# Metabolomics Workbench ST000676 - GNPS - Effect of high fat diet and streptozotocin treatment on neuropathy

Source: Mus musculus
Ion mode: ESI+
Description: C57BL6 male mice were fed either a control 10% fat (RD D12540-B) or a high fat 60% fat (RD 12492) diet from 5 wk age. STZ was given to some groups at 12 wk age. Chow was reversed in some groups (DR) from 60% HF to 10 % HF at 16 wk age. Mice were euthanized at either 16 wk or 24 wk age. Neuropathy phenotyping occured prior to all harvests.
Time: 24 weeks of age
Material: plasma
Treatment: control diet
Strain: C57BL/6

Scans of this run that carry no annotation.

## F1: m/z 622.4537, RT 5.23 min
119.085/234
454.126/107
493.199/95
509.187/122
510.195/338
549.260/90
566.257/340
605.320/353
605.420/999
622.451/885

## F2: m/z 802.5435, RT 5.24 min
184.072/129
784.586/244
802.546/999

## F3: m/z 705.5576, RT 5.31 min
163.110/18
179.105/14
184.072/221
185.075/31
186.074/14
219.174/60
632.334/79
687.556/13
688.392/26
705.563/999

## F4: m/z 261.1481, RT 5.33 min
98.973/999
99.977/377
139.996/168
141.005/126
158.995/453
159.036/223
159.999/134
200.027/150
226.145/213
245.136/166

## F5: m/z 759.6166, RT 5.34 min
184.073/209
701.562/999

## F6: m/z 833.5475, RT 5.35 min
179.107/67
217.160/31
219.175/181
235.168/78
362.173/30
564.341/108
704.405/32
775.570/37
798.504/40
833.548/999

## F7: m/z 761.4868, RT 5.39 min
184.073/76
219.173/493
549.495/65
550.486/123
632.338/200
643.359/65
688.401/247
703.576/77
744.474/81
761.497/999

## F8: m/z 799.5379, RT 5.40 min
149.023/25
184.073/34
217.157/26
219.174/67
279.160/13
391.285/109
392.291/112
444.220/11
782.525/20
799.549/999

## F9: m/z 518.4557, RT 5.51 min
88.112/174
128.123/37
191.070/23
313.266/44
367.325/31
367.353/16
431.331/34
431.350/17
483.396/36
518.461/999

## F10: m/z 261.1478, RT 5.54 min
98.978/999
99.976/537
140.000/106
142.084/107
158.994/790
201.125/508
219.119/398

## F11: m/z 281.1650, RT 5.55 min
121.028/45
149.024/594
150.027/917
151.028/999
205.086/46
206.090/100
207.093/211
281.166/258

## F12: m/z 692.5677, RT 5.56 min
184.073/353
185.076/81
186.078/92
301.141/293
302.147/239
413.269/668
414.270/999

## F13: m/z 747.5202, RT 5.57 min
184.072/195
301.144/949
469.364/591
575.502/197
689.562/999
747.523/729

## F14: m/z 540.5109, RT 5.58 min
59.061/144
88.111/53
283.066/24
453.384/68
464.446/46
523.416/48
540.512/999

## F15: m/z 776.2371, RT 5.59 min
184.073/189
355.071/306
371.103/323
445.120/203
503.105/144
593.457/347
717.449/350
730.544/526
741.199/124
776.235/999

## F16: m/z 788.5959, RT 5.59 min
184.072/118
730.542/999
788.593/309

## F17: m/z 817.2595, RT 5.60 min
179.105/171
184.071/289
219.175/423
730.542/999
800.529/257
804.561/184
805.562/358
806.562/433
807.571/152
817.263/755

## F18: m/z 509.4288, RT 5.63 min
59.064/394
88.113/39
117.101/45
119.030/243
165.088/161
223.055/62
227.008/63
301.143/217
451.386/461
509.424/999

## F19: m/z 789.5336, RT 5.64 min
184.074/109
730.544/72
731.542/999
752.525/64

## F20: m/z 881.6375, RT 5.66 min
184.073/112
556.534/66
557.541/80
780.555/999
781.563/44
823.574/73
837.533/58

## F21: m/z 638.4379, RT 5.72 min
335.182/40
509.185/222
565.242/85
565.263/55
621.310/999
638.444/179

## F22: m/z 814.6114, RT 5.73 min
184.073/112
756.557/999
814.609/218

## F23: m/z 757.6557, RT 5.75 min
125.000/63
184.073/999
185.075/450
755.146/166

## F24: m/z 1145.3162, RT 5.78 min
756.560/532
757.552/52
778.541/999
779.555/69
1145.316/456

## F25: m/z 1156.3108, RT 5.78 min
719.471/72
725.560/48
756.552/82
778.537/999
779.549/50
1156.316/839

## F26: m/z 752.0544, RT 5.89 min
184.072/282
542.498/125
595.470/126
666.485/267
703.558/58
703.581/390
704.593/439
719.466/62
725.565/999
752.049/441

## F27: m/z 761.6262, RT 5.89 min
184.073/211
703.578/999
761.622/249

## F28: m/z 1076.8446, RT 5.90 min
666.495/103
725.560/999
726.569/79
806.565/94
1076.845/746

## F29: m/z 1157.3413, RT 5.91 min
703.575/500
704.584/216
725.559/719
726.567/332
804.555/283
805.555/186
806.566/149
828.563/149
829.556/109
1157.345/999

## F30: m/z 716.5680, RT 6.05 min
184.073/181
264.269/75
506.497/27
518.495/123
536.506/165
554.514/19
698.560/452
716.566/999

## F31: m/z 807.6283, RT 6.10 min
86.097/45
125.000/105
184.073/999
184.857/64
184.962/51
185.075/370
497.345/45
805.003/271

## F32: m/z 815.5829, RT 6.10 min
184.073/183
806.575/999
807.578/954
808.579/87

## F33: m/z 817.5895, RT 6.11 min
184.073/171
645.488/150
769.483/171
806.575/999
807.578/188
808.580/40
817.591/270

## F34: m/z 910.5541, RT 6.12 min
645.484/87
769.484/182
809.576/68
828.546/999
910.555/935

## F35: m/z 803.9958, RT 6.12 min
184.073/999
185.077/136
219.170/59
663.570/51
745.490/109
782.582/451
783.571/657
783.612/196
784.556/298

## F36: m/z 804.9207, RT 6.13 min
184.072/999
621.492/138
769.501/41
782.551/50

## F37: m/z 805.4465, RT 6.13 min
184.073/999
782.578/47
787.603/57

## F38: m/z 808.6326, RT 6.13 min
125.000/93
184.073/999
185.075/523
186.077/316
806.004/185

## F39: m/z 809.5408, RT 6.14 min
125.000/42
184.073/999
185.076/534
186.078/379
187.080/54
807.002/109

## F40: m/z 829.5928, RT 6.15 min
624.512/83
645.490/139
646.493/724
769.483/99
770.487/999

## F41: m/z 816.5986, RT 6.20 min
184.073/316
627.537/61
758.573/999
782.573/323
783.574/286
804.555/60
806.575/52
807.577/109
808.581/100
816.598/744

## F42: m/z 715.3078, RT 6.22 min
184.073/97
574.482/999

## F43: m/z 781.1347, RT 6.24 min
184.073/654
575.503/243
597.489/843
598.489/671
721.479/875
722.485/834
758.575/999
759.571/446
760.585/511
761.590/254

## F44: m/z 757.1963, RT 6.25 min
184.072/999
185.080/71
496.338/61
502.332/96
575.505/110
616.542/122

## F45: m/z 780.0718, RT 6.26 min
184.072/367
185.075/40
575.505/73
597.487/297
721.477/398
758.572/670
759.575/999
760.570/558

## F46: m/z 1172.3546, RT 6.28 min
184.072/112
745.487/75
758.573/406
780.552/840
781.557/258
782.571/694
804.551/999
805.565/207
806.552/73
1172.339/733

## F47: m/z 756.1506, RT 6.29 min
184.074/999
185.076/107
615.533/103

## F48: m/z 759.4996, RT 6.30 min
86.097/44
125.000/105
184.073/999
184.857/48
184.961/62
185.075/383
497.345/53
757.157/193

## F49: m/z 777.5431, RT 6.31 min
478.332/107
502.330/133
575.500/27
575.526/20
649.427/49
737.446/32
758.569/22
758.605/31
759.590/19
777.549/999

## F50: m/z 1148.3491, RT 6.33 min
184.074/78
721.466/48
758.574/716
759.590/53
780.558/999
781.569/98
1148.341/261

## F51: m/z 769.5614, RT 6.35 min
184.073/98
194.059/15
576.508/23
597.475/12
600.504/95
710.495/21
721.486/16
758.571/200
759.570/10
769.570/999

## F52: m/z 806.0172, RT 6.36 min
184.073/849
601.525/43
623.503/183
747.495/223
784.587/736
785.590/999
786.591/368

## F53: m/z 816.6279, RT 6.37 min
184.073/153
758.573/999
808.590/101

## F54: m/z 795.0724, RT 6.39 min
184.073/529
758.573/339
759.576/356
780.552/299
782.577/355
784.589/999
785.591/759
786.599/551
787.593/324
795.074/344

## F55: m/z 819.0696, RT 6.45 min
184.073/930
635.510/167
636.508/179
760.588/188
784.590/363
785.590/631
786.591/272
806.570/999
807.575/739
819.069/528

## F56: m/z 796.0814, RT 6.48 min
184.073/999
623.502/48
747.494/56
748.491/46
784.589/486
785.591/456
796.080/110

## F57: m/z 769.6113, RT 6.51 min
579.537/136
580.539/999
752.556/102

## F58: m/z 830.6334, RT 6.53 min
184.073/111
625.522/70
647.503/755
771.498/999
772.591/958

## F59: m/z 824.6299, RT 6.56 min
184.072/204
737.583/45
756.552/42
766.574/999

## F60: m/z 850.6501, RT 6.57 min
184.073/119
735.573/120
792.589/999

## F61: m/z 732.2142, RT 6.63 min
184.072/999
185.077/65
591.533/54
714.607/70

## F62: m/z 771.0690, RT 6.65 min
184.073/853
185.076/201
186.077/81
599.502/77
723.497/120
760.586/999
761.591/400
762.595/388
763.597/262
764.611/53

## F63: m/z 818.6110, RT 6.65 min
184.073/201
760.589/999
818.615/832

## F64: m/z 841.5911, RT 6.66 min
184.072/66
656.575/167
658.539/60
782.521/110
782.566/36
783.557/51
783.586/104
785.588/299
785.633/37
841.598/999

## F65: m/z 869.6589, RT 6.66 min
184.074/167
810.596/54
811.610/999
869.651/976

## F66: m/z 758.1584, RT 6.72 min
184.073/999
185.076/46

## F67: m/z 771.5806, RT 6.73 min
184.074/706
185.077/81
599.504/79
723.501/123
760.590/999
761.593/54

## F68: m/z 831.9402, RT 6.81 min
184.073/248
649.514/391
773.511/424
786.608/94
810.603/828
811.605/999
812.612/179

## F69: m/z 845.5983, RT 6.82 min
184.073/97
786.607/105
787.607/999

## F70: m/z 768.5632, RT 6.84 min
184.073/236
579.522/68
627.535/999

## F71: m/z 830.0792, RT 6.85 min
184.074/18
341.304/17
506.366/103
507.363/30
526.333/92
527.330/30
628.540/24
687.930/20
810.606/104
830.080/999

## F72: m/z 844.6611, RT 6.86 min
184.073/106
786.607/999
844.658/234

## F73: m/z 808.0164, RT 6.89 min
184.073/455
185.076/43
603.536/46
625.520/181
749.511/241
786.603/893
787.608/999
788.609/297

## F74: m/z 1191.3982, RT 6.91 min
184.073/76
786.604/999
787.605/497
788.616/113
808.584/623
809.589/618
810.597/521
1191.395/405

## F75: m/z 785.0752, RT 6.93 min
184.073/999
185.077/92
599.499/41
760.581/193
761.592/163
782.569/170
783.574/214
785.077/159

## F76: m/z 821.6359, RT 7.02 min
184.072/108
185.076/16
680.575/11
749.510/7
762.554/7
775.535/7
808.592/49
812.617/141
813.624/128
821.626/999

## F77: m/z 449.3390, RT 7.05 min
59.063/403
406.385/72
407.365/36
407.385/182
407.417/36
449.343/999

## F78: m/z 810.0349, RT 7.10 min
184.073/999
651.548/56
725.527/55
750.523/83
763.608/47
775.530/59
776.530/81
784.586/470
785.588/303
807.998/56

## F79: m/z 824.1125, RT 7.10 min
184.073/999
812.620/292
813.624/247
824.110/146

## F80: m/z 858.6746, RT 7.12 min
184.072/83
653.553/61
675.537/629
799.528/886
800.623/999
855.867/40

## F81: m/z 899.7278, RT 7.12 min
184.073/73
812.621/999
841.664/41

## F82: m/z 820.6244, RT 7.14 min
184.073/186
762.605/806
820.630/999

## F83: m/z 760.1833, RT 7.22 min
184.074/999
185.076/58

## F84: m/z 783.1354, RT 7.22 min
184.073/999
185.076/124
385.279/100
599.549/99
641.542/137
641.572/132
642.559/489
760.570/224
760.590/168
780.059/132

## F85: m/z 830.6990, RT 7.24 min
184.073/129
534.528/64
772.627/999

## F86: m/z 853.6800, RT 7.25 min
184.072/46
301.141/54
574.520/446
575.521/999
766.616/142
812.618/40

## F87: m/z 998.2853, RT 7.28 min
341.021/36
355.074/127
371.104/159
429.091/96
445.119/110
503.106/55
579.546/78
720.562/112
963.271/40
998.293/999

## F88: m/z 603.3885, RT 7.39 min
370.363/530
585.545/999

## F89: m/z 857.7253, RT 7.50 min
184.072/133
799.672/999

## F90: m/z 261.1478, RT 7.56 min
56.964/209
98.976/999
99.976/601
140.001/492
158.993/350
159.003/700
159.034/933
180.172/248
261.146/801

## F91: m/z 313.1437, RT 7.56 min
59.066/73
91.054/643
149.021/999
187.022/40
205.084/441
313.148/544

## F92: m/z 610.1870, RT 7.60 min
221.083/76
267.001/62
281.050/71
311.257/353
313.273/83
337.275/83
339.289/357
355.070/385
575.504/627
610.185/999

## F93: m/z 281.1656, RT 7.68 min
121.030/42
149.023/509
150.026/779
151.027/999
206.091/99
207.091/180
281.168/255

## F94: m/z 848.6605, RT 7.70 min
184.073/133
790.635/581
848.661/999

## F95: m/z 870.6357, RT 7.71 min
184.069/19
627.592/32
687.565/22
751.578/21
810.658/335
811.565/161
812.619/114
812.664/21
813.683/17
870.643/999

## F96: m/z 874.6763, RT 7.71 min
184.072/150
787.669/102
816.658/910
874.679/999

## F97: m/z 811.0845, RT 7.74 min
184.072/104
626.587/106
627.587/660
750.583/94
751.583/999
752.590/80

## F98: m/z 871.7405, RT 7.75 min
184.073/136
813.689/999
871.743/234

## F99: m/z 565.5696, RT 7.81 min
281.296/75
282.280/186
299.306/67
309.322/70
310.311/178
327.343/85
370.354/9
563.768/17
565.572/999

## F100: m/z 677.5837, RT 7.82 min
59.062/95
579.539/594
617.183/999
677.581/647
